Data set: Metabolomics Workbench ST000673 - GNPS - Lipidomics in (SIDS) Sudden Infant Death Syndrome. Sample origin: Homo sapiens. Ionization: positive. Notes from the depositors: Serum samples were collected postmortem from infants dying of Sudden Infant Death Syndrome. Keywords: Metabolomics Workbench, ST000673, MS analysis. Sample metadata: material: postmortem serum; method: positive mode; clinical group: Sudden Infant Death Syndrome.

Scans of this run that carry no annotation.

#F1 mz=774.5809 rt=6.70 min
(184.074 1559) / (185.077 410) / (292.301 268) / (385.275 10000) / (390.278 5486) / (508.282 764) / (633.525 3285) / (756.534 450)

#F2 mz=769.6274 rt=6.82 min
(184.074 7503) / (185.077 1263) / (628.537 1881) / (760.583 10000) / (761.587 9815) / (762.592 934)

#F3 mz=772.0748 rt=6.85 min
(146.982 248) / (184.073 8398) / (185.076 631) / (577.514 450) / (578.519 262) / (599.501 1028) / (600.503 801) / (723.492 1825) / (724.495 1492) / (760.584 10000) / (761.586 9360) / (762.588 770) / (763.588 209) / (772.073 2136)

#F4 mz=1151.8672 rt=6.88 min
(184.072 919) / (599.503 436) / (600.502 223) / (723.491 638) / (724.493 431) / (760.582 9541) / (761.588 4863) / (782.562 10000) / (783.569 5229) / (784.563 403) / (1151.866 5430)

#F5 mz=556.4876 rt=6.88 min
(133.088 211) / (257.210 1954) / (285.245 236) / (339.290 2546) / (371.225 391) / (521.456 10000) / (539.455 383) / (539.481 233) / (556.492 1918)

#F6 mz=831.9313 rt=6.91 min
(184.072 6089) / (185.072 545) / (744.596 268) / (773.502 268) / (786.600 851) / (810.598 8960) / (811.602 10000) / (812.607 3010) / (813.679 228)

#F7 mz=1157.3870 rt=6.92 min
(184.075 1127) / (744.594 312) / (760.582 10000) / (761.593 2075) / (768.587 393) / (768.618 382) / (782.565 297) / (786.610 817) / (794.586 277) / (810.596 684) / (811.616 202)

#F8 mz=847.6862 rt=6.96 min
(184.073 1713) / (760.584 10000) / (786.592 213) / (789.605 880)

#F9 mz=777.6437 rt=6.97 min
(124.997 71) / (184.073 3232) / (362.276 84) / (386.272 68) / (387.285 77) / (388.291 98) / (416.289 152) / (636.545 293) / (777.645 10000)

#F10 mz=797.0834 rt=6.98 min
(184.072 7100) / (185.077 1379) / (625.525 468) / (628.527 421) / (749.514 546) / (760.584 786) / (761.587 778) / (782.559 1005) / (783.564 531) / (786.604 6914) / (787.608 9976) / (788.611 10000) / (789.611 6216) / (790.617 1945)

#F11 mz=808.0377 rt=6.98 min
(184.073 5732) / (185.075 627) / (625.520 792) / (749.510 1071) / (786.599 6353) / (787.602 10000) / (788.611 4165)

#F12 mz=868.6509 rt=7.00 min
(184.073 1046) / (810.599 10000) / (868.647 2271)

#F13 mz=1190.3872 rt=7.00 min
(184.074 593) / (625.517 315) / (749.511 520) / (760.580 415) / (782.579 202) / (786.597 7822) / (787.602 1138) / (788.592 325) / (808.583 10000) / (809.587 1044) / (810.604 354) / (1190.378 3313)

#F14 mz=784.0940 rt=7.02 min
(184.073 10000) / (185.076 398) / (760.585 496) / (782.563 390)

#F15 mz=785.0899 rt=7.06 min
(125.002 218) / (184.073 10000) / (185.076 712) / (625.521 241) / (626.516 266) / (723.488 388) / (749.494 215) / (750.521 328) / (760.583 1513) / (761.583 1349) / (782.561 2062) / (783.572 1521)

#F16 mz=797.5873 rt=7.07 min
(184.073 5206) / (185.077 543) / (603.535 330) / (625.517 1024) / (749.509 1379) / (786.600 10000) / (787.604 1483) / (788.610 369) / (789.607 280)

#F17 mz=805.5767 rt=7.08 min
(184.073 852) / (185.076 137) / (186.079 122) / (502.328 1088) / (506.361 920) / (603.527 433) / (663.440 494) / (665.451 113) / (718.572 600) / (746.493 136) / (765.480 218) / (786.597 557) / (787.596 279) / (805.574 10000)

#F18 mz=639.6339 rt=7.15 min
(88.113 4141) / (252.273 262) / (264.267 1131) / (534.520 4226) / (552.540 1681) / (621.599 686) / (622.312 823) / (622.359 549) / (639.639 10000)

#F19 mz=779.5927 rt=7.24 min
(387.282 221) / (389.304 1278) / (390.300 2272) / (391.278 508) / (637.554 608) / (638.556 10000) / (721.592 709)

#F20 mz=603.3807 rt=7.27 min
(89.080 1401) / (149.129 3625) / (370.359 10000) / (418.257 6072) / (586.494 3595)

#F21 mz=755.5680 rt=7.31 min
(309.304 119) / (361.273 390) / (362.276 975) / (363.279 1065) / (364.282 495) / (392.292 298) / (393.297 630) / (394.300 554) / (395.303 289) / (487.294 133) / (612.539 206) / (613.543 174) / (614.552 1210) / (755.566 10000)

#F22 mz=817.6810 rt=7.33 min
(184.073 3860) / (758.514 638) / (759.569 543) / (759.638 10000) / (799.662 222) / (817.676 9688)

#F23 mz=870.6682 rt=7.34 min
(184.073 1158) / (812.614 10000)

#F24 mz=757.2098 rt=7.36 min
(184.073 1543) / (236.238 893) / (237.239 430) / (264.268 1190) / (265.273 469) / (558.559 495) / (559.563 964) / (576.571 1395) / (577.575 3609) / (594.581 203) / (595.588 665) / (616.561 537) / (738.623 2069) / (739.625 10000)

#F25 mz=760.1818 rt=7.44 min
(125.001 272) / (184.074 10000) / (185.077 889) / (742.631 253)

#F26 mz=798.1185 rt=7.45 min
(125.000 378) / (184.074 10000) / (185.076 1697) / (186.080 242) / (725.514 316) / (762.600 1493) / (774.563 316) / (784.586 1579) / (785.642 678) / (786.587 424) / (788.617 1973) / (789.616 1211) / (790.622 852) / (798.120 1019)

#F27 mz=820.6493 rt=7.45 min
(184.074 3829) / (679.564 701) / (762.599 10000)

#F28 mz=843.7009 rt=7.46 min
(184.074 2080) / (760.590 218) / (785.653 10000) / (843.700 1982)

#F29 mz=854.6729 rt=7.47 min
(184.074 1139) / (796.620 10000) / (854.668 1799)

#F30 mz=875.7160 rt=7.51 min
(184.073 1092) / (788.614 10000)
